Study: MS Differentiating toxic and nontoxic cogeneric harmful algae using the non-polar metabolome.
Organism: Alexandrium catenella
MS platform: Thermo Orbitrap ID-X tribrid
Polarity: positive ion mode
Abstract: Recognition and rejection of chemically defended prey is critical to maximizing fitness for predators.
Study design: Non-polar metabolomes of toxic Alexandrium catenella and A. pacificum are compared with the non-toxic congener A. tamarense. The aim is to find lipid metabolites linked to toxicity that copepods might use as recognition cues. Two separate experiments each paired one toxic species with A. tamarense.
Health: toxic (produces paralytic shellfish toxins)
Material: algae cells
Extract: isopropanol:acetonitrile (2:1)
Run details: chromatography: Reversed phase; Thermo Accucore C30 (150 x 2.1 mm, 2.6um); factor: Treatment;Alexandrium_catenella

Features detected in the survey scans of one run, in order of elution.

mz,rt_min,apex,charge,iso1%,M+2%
764.640,6.84,1.7e6,1,41,-
619.527,6.84,1.5e6,-,-,-
1029.791,6.84,1.2e6,-,-,-
1090.865,6.84,1.1e6,1,74,-
979.700,6.84,1.0e6,-,-,-
1216.066,6.84,9.1e5,-,-,-
982.719,6.84,7.2e5,-,-,-
991.721,6.84,6.9e5,1,38,-
981.716,6.84,5.9e5,-,-,-
1627.115,6.84,5.5e5,1,92,-
1388.088,6.84,5.3e5,-,-,-
860.633,6.84,4.9e5,2,169,-
938.745,6.84,4.4e5,-,-,-
1078.844,6.84,3.9e5,-,-,-
537.572,6.85,4.1e6,1,28,-
1005.715,6.85,4.1e6,1,68,29
1007.289,6.85,2.9e6,1,82,54
624.677,6.85,2.5e6,1,40,-
638.692,6.85,1.6e6,1,53,-
1031.731,6.85,1.5e6,1,52,22
1096.854,6.85,1.5e6,1,45,-
1021.790,6.85,1.4e6,-,-,-
1084.854,6.85,1.3e6,1,71,42
860.698,6.85,9.8e5,1,61,-
640.588,6.85,8.7e5,-,-,-
889.632,6.85,7.9e5,-,-,-
834.682,6.85,7.6e5,-,-,-
834.719,6.85,7.5e5,-,-,-
1054.807,6.85,6.8e5,1,67,-
944.791,6.85,6.5e5,1,45,-
458.421,6.85,5.8e5,-,-,-
1110.870,6.85,5.4e5,1,81,-
838.713,6.85,5.3e5,-,-,-
436.342,6.85,5.0e5,-,-,-
1008.309,6.85,4.0e5,1,84,-
954.755,6.86,2.7e6,1,70,19
1070.838,6.86,2.4e6,1,79,35
1176.901,6.86,2.1e6,1,97,40
910.750,6.86,2.0e6,1,67,-
968.770,6.86,1.6e6,1,64,-
796.703,6.86,1.4e6,1,42,-
912.708,6.86,1.1e6,1,53,-
860.734,6.86,6.8e5,1,82,-
896.677,6.86,5.5e5,-,-,-
770.687,6.86,5.4e5,-,-,-
1122.785,6.87,4.1e6,1,62,28
1214.975,6.87,1.1e6,1,85,-
960.765,6.87,8.6e5,1,90,-
1592.439,6.87,7.3e5,1,55,-
1196.834,6.87,6.2e5,-,-,-
939.647,6.88,4.1e6,1,59,-
1614.103,6.88,1.5e6,-,-,-
828.672,6.88,1.5e6,1,58,27
1146.818,6.88,1.2e6,-,-,-
946.692,6.88,1.2e6,1,65,-
923.695,6.88,9.6e5,-,-,-
1851.348,6.88,8.2e5,1,97,73
1591.441,6.88,4.5e5,-,-,-
880.703,6.88,4.4e5,-,-,-
1054.843,6.88,4.1e5,-,-,-
842.687,6.89,2.2e6,1,68,18
990.755,6.89,1.1e6,-,-,-
1754.258,6.89,9.1e5,1,131,78
978.775,6.89,7.0e5,-,-,-
1613.100,6.89,6.7e5,-,-,-
920.792,6.89,6.7e5,-,-,-
926.781,6.89,4.7e5,-,-,-
1372.035,6.89,3.9e5,-,-,-
994.771,6.90,4.0e6,-,-,-
1749.303,6.90,3.0e6,1,124,79
888.708,6.90,2.7e6,1,68,17
1652.211,6.90,1.5e6,1,139,84
881.684,6.90,1.3e6,1,34,-
831.669,6.90,1.3e6,-,-,-
946.807,6.90,1.1e6,1,53,-
173.448,6.90,1.1e6,-,-,-
922.692,6.90,9.4e5,-,-,-
816.672,6.90,8.2e5,-,-,-
874.692,6.90,7.9e5,1,70,-
855.668,6.90,7.9e5,1,63,-
896.792,6.90,7.5e5,-,-,-
1414.083,6.90,5.9e5,-,-,-
905.588,6.90,5.6e5,-,-,-
790.656,6.90,4.0e5,-,-,-
928.739,6.91,2.0e6,1,59,-
890.745,6.91,1.7e6,1,50,-
1078.864,6.91,1.4e6,-,-,-
820.646,6.91,1.3e6,1,50,-
904.760,6.91,1.0e6,-,-,-
960.823,6.91,1.0e6,1,83,-
873.671,6.91,8.8e5,-,-,-
868.702,6.91,8.5e5,-,-,-
853.574,6.91,8.2e5,-,-,-
808.645,6.91,7.4e5,1,44,-
989.721,6.91,7.4e5,1,87,-
541.425,6.91,7.3e5,-,-,-
913.769,6.91,6.9e5,-,-,-
1096.802,6.91,6.5e5,1,96,-
873.718,6.91,6.2e5,-,-,-
910.807,6.91,5.7e5,-,-,-
